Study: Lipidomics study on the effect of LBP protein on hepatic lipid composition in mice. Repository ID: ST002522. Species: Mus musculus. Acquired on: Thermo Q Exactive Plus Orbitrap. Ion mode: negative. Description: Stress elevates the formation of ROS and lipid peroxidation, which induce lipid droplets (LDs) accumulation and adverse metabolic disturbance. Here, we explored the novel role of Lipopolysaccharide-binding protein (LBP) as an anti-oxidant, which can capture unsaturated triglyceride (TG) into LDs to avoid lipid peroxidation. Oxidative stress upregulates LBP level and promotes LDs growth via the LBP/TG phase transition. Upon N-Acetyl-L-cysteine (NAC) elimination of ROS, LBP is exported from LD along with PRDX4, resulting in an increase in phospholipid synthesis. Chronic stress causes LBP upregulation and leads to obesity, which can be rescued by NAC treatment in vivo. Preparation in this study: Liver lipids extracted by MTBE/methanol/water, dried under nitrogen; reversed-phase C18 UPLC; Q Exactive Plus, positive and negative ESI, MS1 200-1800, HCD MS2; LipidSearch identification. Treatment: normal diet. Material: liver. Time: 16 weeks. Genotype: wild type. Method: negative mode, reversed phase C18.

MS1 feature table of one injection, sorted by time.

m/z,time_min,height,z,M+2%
365.910,20.70,3.9e4,-,-
870.799,20.72,2.5e5,-,-
662.835,20.72,2.1e5,-,-
454.924,20.72,1.6e5,-,-
708.823,20.72,1.6e5,-,-
301.542,20.72,1.6e5,-,-
776.811,20.72,1.4e5,-,-
620.843,20.72,1.1e5,-,-
264.933,20.72,9.2e4,-,-
531.865,20.72,6.8e4,-,-
295.953,20.72,6.4e4,-,-
567.902,20.72,6.0e4,-,-
296.949,20.72,5.9e4,-,-
500.911,20.72,4.8e4,-,-
636.887,20.72,4.8e4,-,-
736.827,20.72,4.7e4,-,-
634.887,20.75,2.4e5,-,-
798.808,20.75,2.2e5,-,-
730.820,20.75,2.0e5,1,-
780.820,20.75,1.5e5,1,-
770.861,20.75,1.4e5,-,-
844.799,20.75,1.0e5,-,-
814.785,20.75,1.0e5,-,-
756.818,20.75,1.0e5,-,-
556.876,20.75,1.0e5,-,-
803.818,20.75,9.4e4,1,-
600.852,20.75,8.4e4,-,-
808.766,20.75,7.7e4,-,-
472.914,20.75,7.3e4,-,-
474.850,20.75,6.6e4,-,-
1012.729,20.75,6.2e4,-,-
610.824,20.75,5.9e4,-,-
390.889,20.77,2.4e5,-,-
332.920,20.77,2.4e5,-,-
692.850,20.77,1.4e5,1,-
640.836,20.77,1.3e5,-,-
750.799,20.77,1.2e5,-,-
504.862,20.77,1.2e5,-,-
928.770,20.77,1.0e5,-,-
336.939,20.77,8.0e4,-,-
672.793,20.77,7.6e4,-,-
552.855,20.77,7.4e4,-,-
542.837,20.77,7.1e4,-,-
428.959,20.77,7.0e4,-,-
696.856,20.77,6.7e4,-,-
678.811,20.77,6.7e4,-,-
936.780,20.77,6.7e4,-,-
463.877,20.77,6.6e4,-,-
838.782,20.77,6.4e4,-,-
314.930,20.77,6.2e4,-,-
587.840,20.77,5.5e4,-,-
637.833,20.77,5.2e4,-,-
822.806,20.77,4.6e4,-,-
268.952,20.77,3.9e4,-,-
796.795,20.79,1.4e5,-,-
688.829,20.79,1.0e5,-,-
404.926,20.79,1.0e5,-,-
540.901,20.79,7.6e4,-,-
538.880,20.79,7.4e4,-,-
608.888,20.79,6.9e4,-,-
932.769,20.79,6.7e4,-,-
501.860,20.79,6.1e4,-,-
892.792,20.79,4.6e4,-,-
443.862,20.79,4.0e4,-,-
614.824,20.82,1.3e5,-,-
624.864,20.82,1.3e5,-,-
860.776,20.82,1.0e5,-,-
546.836,20.82,9.6e4,-,-
673.828,20.82,7.0e4,-,-
906.772,20.82,6.5e4,-,-
635.889,20.82,6.5e4,-,-
215.986,20.82,5.3e4,-,-
292.985,20.82,4.7e4,-,-
472.333,20.82,4.3e4,-,-
676.793,20.84,1.6e5,-,-
682.811,20.84,1.4e5,-,-
553.826,20.84,8.8e4,-,-
386.857,20.84,7.8e4,-,-
740.780,20.84,7.8e4,-,-
744.780,20.84,7.5e4,-,-
794.784,20.84,5.8e4,-,-
854.759,20.84,5.5e4,-,-
352.910,20.84,4.5e4,-,-
712.832,20.86,1.4e5,-,-
249.806,20.86,1.0e5,-,-
724.805,20.86,1.0e5,-,-
864.781,20.86,9.4e4,-,-
628.870,20.86,8.5e4,-,-
770.795,20.86,6.3e4,-,-
488.890,20.86,6.2e4,-,-
754.820,20.86,6.2e4,-,-
215.836,20.86,5.9e4,-,-
605.842,20.86,5.5e4,-,-
248.055,20.86,3.7e4,-,-
228.962,20.88,5.6e4,-,-
460.880,20.88,5.2e4,-,-
316.034,20.88,4.0e4,-,-
660.820,20.91,1.9e5,-,-
384.859,20.91,1.8e5,-,-
540.818,20.91,1.6e5,-,-
608.806,20.91,1.4e5,-,-
410.862,20.91,1.3e5,-,-
316.872,20.91,1.2e5,-,-
396.889,20.91,1.1e5,-,-
478.849,20.91,1.1e5,-,-
468.832,20.91,9.3e4,-,-
702.808,20.91,8.9e4,-,-
786.772,20.91,8.8e4,-,-
604.807,20.91,8.7e4,-,-
812.769,20.91,7.8e4,-,-
532.863,20.91,7.7e4,-,-
922.749,20.91,6.1e4,-,-
464.876,20.91,6.0e4,-,-
411.878,20.91,5.9e4,-,-
325.904,20.91,5.4e4,-,-
513.833,20.91,4.1e4,-,-
451.865,20.91,4.1e4,-,-
670.858,20.91,3.9e4,-,-
834.768,20.91,3.9e4,-,-
248.886,20.91,3.8e4,-,-
728.807,20.93,1.5e5,-,-
452.845,20.93,7.9e4,-,-
802.748,20.93,5.3e4,-,-
373.860,20.93,5.0e4,-,-
324.906,20.93,4.6e4,-,-
227.965,20.95,4.7e4,-,-
565.849,20.95,3.8e4,-,-
690.837,20.95,3.8e4,-,-
536.819,20.98,7.7e4,-,-
398.884,20.98,5.0e4,-,-
870.738,20.98,4.5e4,-,-
215.024,20.98,4.3e4,-,-
357.875,20.98,4.1e4,-,-
214.953,20.98,4.1e4,-,-
281.174,20.98,4.0e4,-,-
582.810,21.00,4.9e4,-,-
826.556,21.05,2.3e5,-,-
383.878,21.05,4.4e4,-,-
270.889,21.07,4.7e4,-,-
266.019,21.07,4.6e4,-,-
594.833,21.07,4.0e4,-,-
560.883,21.09,8.9e4,-,-
734.763,21.09,4.7e4,-,-
425.910,21.09,4.1e4,-,-
255.195,21.09,3.7e4,-,-
317.915,21.09,3.6e4,-,-
588.835,21.14,8.0e4,-,-
232.921,21.14,4.7e4,-,-
266.150,21.18,7.7e4,-,-
303.143,21.18,4.3e4,-,-
203.091,21.18,3.6e4,-,-
802.556,21.21,2.2e5,1,-
262.805,21.21,2.0e5,-,-
804.572,21.21,1.9e5,-,-
252.776,21.21,1.6e5,-,-
349.864,21.21,1.4e5,-,-
254.773,21.21,1.2e5,-,-
445.846,21.21,1.1e5,-,-
307.854,21.21,1.1e5,-,-
850.556,21.21,1.1e5,-,-
270.799,21.21,9.2e4,-,-
443.828,21.21,8.6e4,-,-
272.834,21.21,7.7e4,-,-
404.844,21.21,6.9e4,-,-
375.841,21.21,5.3e4,-,-
417.852,21.21,5.0e4,-,-
602.789,21.21,5.0e4,-,-
219.844,21.21,4.8e4,-,-
485.839,21.21,4.7e4,-,-
391.869,21.21,4.6e4,-,-
226.808,21.21,4.4e4,-,-
474.832,21.21,4.2e4,-,-
573.785,21.21,4.1e4,-,-
511.816,21.21,3.8e4,-,-
283.153,21.21,3.7e4,-,-
272.796,21.23,6.5e4,-,-
270.749,21.23,4.5e4,-,-
272.957,21.25,5.4e4,-,-
201.148,21.25,3.6e4,-,-
305.873,21.25,3.6e4,-,-
260.871,21.27,3.7e4,-,-
262.936,21.30,3.6e4,-,-
534.884,21.34,4.7e4,-,-
299.184,21.37,4.3e4,-,-
596.853,21.37,4.2e4,-,-
534.800,21.39,8.5e4,-,-
362.734,21.39,5.1e4,-,-
228.806,21.39,4.2e4,-,-
207.917,21.39,3.8e4,-,-
243.195,21.39,3.8e4,-,-
264.871,21.41,5.6e4,-,-
670.776,21.41,5.1e4,-,-
466.813,21.41,4.8e4,-,-
340.833,21.43,4.7e4,-,-
231.122,21.43,3.6e4,-,-
214.992,21.46,4.6e4,-,-
513.377,21.46,3.9e4,-,-
248.055,21.50,3.7e4,-,-
546.774,21.50,3.6e4,-,-
321.887,21.53,4.7e4,-,-
326.840,21.53,4.6e4,-,-
227.163,21.55,3.8e4,-,-
215.067,21.57,4.2e4,-,-
493.897,21.62,5.0e4,-,-
233.928,21.62,4.4e4,-,-
466.897,21.62,4.4e4,-,-
286.968,21.62,3.6e4,-,-
275.148,21.64,3.6e4,-,-
378.843,21.67,4.1e4,-,-
716.775,21.67,3.9e4,-,-
215.024,21.69,4.6e4,-,-
565.849,21.69,4.6e4,-,-
262.136,21.73,3.7e4,-,-
606.813,21.76,4.1e4,-,-
602.872,21.76,3.5e4,-,-
536.819,21.78,5.3e4,-,-
301.543,21.78,4.5e4,-,-
243.086,21.78,4.0e4,-,-
728.746,21.80,6.1e4,-,-
489.825,21.80,4.0e4,-,-
400.907,21.83,4.1e4,-,-
318.889,21.83,4.0e4,-,-
438.871,21.87,4.8e4,-,-
289.936,21.89,5.9e4,-,-
301.540,21.89,4.6e4,-,-
219.843,21.89,4.0e4,-,-
346.016,21.89,4.0e4,-,-
375.875,21.89,3.6e4,-,-
576.800,21.92,7.0e4,-,-
327.252,21.92,3.6e4,-,-
228.159,21.94,4.2e4,-,-
528.866,21.96,4.0e4,-,-
716.772,21.99,4.1e4,-,-
796.734,22.01,4.4e4,-,-
554.866,22.03,8.0e4,-,-
780.822,22.03,4.6e4,-,-
605.841,22.03,4.0e4,-,-
281.210,22.06,3.8e4,-,-
223.096,22.06,3.7e4,-,-
599.825,22.06,3.6e4,-,-
592.773,22.10,7.0e4,-,-
255.195,22.12,4.2e4,-,-
214.992,22.12,4.0e4,-,-
245.101,22.12,3.6e4,-,-
622.853,22.17,6.0e4,-,-
660.759,22.17,4.5e4,-,-
520.828,22.21,3.9e4,-,-
301.544,22.24,4.5e4,-,-
336.892,22.24,4.3e4,-,-
674.800,22.24,4.2e4,-,-
463.850,22.24,3.8e4,-,-
706.754,22.24,3.6e4,-,-
457.861,22.28,4.7e4,-,-
690.840,22.28,4.1e4,-,-
458.877,22.30,4.5e4,-,-
262.935,22.30,3.7e4,-,-
410.862,22.30,3.6e4,-,-
768.787,22.32,4.2e4,-,-
508.813,22.32,4.0e4,-,-
322.842,22.32,3.9e4,-,-
243.945,22.35,6.3e4,-,-
557.813,22.35,4.2e4,-,-
742.787,22.35,4.0e4,-,-
259.932,22.35,3.7e4,-,-
302.897,22.35,3.7e4,-,-
700.800,22.37,5.9e4,-,-
395.906,22.37,3.9e4,-,-
281.210,22.37,3.8e4,-,-
389.874,22.37,3.7e4,-,-
215.063,22.37,3.6e4,-,-
527.355,22.39,4.6e4,-,-
716.775,22.39,4.5e4,-,-
513.340,22.39,4.1e4,-,-
414.909,22.39,3.7e4,-,-
245.101,22.39,3.6e4,-,-
444.878,22.44,4.6e4,-,-
754.821,22.44,3.6e4,-,-
330.920,22.46,4.6e4,-,-
848.746,22.46,4.3e4,-,-
301.542,22.46,4.1e4,-,-
632.813,22.50,4.8e4,-,-
734.763,22.50,4.7e4,-,-
376.901,22.50,4.3e4,-,-
505.798,22.57,5.3e4,-,-
214.951,22.57,4.8e4,-,-
531.837,22.64,5.3e4,-,-
258.950,22.66,3.8e4,-,-
215.836,22.69,3.6e4,-,-
404.843,22.73,3.6e4,-,-
577.864,22.75,4.6e4,-,-
656.819,22.75,4.1e4,-,-
417.852,22.75,4.1e4,-,-
246.935,22.75,4.0e4,-,-
816.792,22.78,4.2e4,-,-
722.791,22.80,9.2e4,-,-
214.952,22.80,4.4e4,-,-
690.775,22.80,4.2e4,-,-
386.877,22.80,3.6e4,-,-
493.239,22.82,4.4e4,-,-
215.163,22.82,4.1e4,-,-
470.869,22.82,4.1e4,-,-
628.870,22.82,4.0e4,-,-
309.169,22.84,3.8e4,-,-
458.877,22.84,3.7e4,-,-
515.893,22.84,3.6e4,-,-
475.806,22.87,3.7e4,-,-
325.904,22.87,3.6e4,-,-
286.968,22.89,3.8e4,-,-
271.153,22.89,3.8e4,-,-
240.926,22.89,3.6e4,-,-
513.340,22.91,5.2e4,-,-
557.813,22.91,4.6e4,-,-
215.066,22.91,4.4e4,-,-
255.195,22.91,4.4e4,-,-
301.544,22.91,4.1e4,-,-
742.787,22.93,5.6e4,-,-
728.747,22.93,5.5e4,-,-
215.024,22.93,4.3e4,-,-
770.795,22.93,4.2e4,-,-
716.773,22.96,4.5e4,-,-
520.828,22.96,3.8e4,-,-
572.788,22.98,4.3e4,-,-
215.986,22.98,3.7e4,-,-
284.193,22.98,3.7e4,-,-
256.861,23.00,3.6e4,-,-
262.136,23.02,3.6e4,-,-
510.877,23.05,4.8e4,-,-
275.148,23.05,4.6e4,-,-
273.133,23.05,3.8e4,-,-
271.153,23.07,3.6e4,-,-
514.812,23.12,5.1e4,-,-
215.024,23.12,4.3e4,-,-
605.842,23.12,3.9e4,-,-
245.101,23.12,3.6e4,-,-
207.929,23.16,3.9e4,-,-
262.767,23.18,1.4e5,-,-
472.831,23.18,1.4e5,-,-
540.817,23.18,1.1e5,-,-
349.864,23.18,1.1e5,-,-
270.799,23.18,8.6e4,-,-
264.765,23.18,7.9e4,-,-
443.828,23.18,5.8e4,-,-
404.844,23.18,5.3e4,-,-
272.833,23.18,5.1e4,-,-
670.777,23.18,4.9e4,-,-
321.887,23.18,4.9e4,-,-
226.808,23.18,4.3e4,-,-
215.064,23.18,4.2e4,-,-
228.806,23.18,3.6e4,-,-
362.734,23.21,6.5e4,-,-
354.702,23.21,6.3e4,-,-
340.834,23.21,5.7e4,-,-
252.776,23.21,5.4e4,-,-
505.798,23.21,5.2e4,-,-
494.614,23.25,4.8e4,-,-
377.270,23.27,4.0e4,-,-
293.210,23.27,3.7e4,-,-
742.786,23.30,4.2e4,-,-
656.821,23.34,4.5e4,-,-
842.791,23.34,3.6e4,-,-
636.818,23.34,3.6e4,-,-
754.822,23.36,4.4e4,-,-
386.877,23.36,3.7e4,-,-
648.787,23.36,3.7e4,-,-
326.841,23.39,3.6e4,-,-
259.932,23.41,4.8e4,-,-
301.542,23.41,4.3e4,-,-
640.837,23.41,3.8e4,-,-
246.935,23.43,3.7e4,-,-
392.893,23.43,3.7e4,-,-
215.065,23.48,4.8e4,-,-
470.869,23.48,3.6e4,-,-
307.854,23.52,3.8e4,-,-
395.906,23.54,4.8e4,-,-
472.333,23.57,4.6e4,-,-
557.813,23.57,4.0e4,-,-
214.948,23.59,3.8e4,-,-
802.750,23.61,4.2e4,-,-
392.893,23.63,3.8e4,-,-
754.821,23.66,3.7e4,-,-
463.850,23.68,4.4e4,-,-
624.865,23.70,4.5e4,-,-
848.745,23.70,3.9e4,-,-
346.016,23.70,3.8e4,-,-
532.863,23.75,4.0e4,-,-
417.852,23.81,3.8e4,-,-
374.843,23.81,3.6e4,-,-
768.788,23.91,4.4e4,-,-
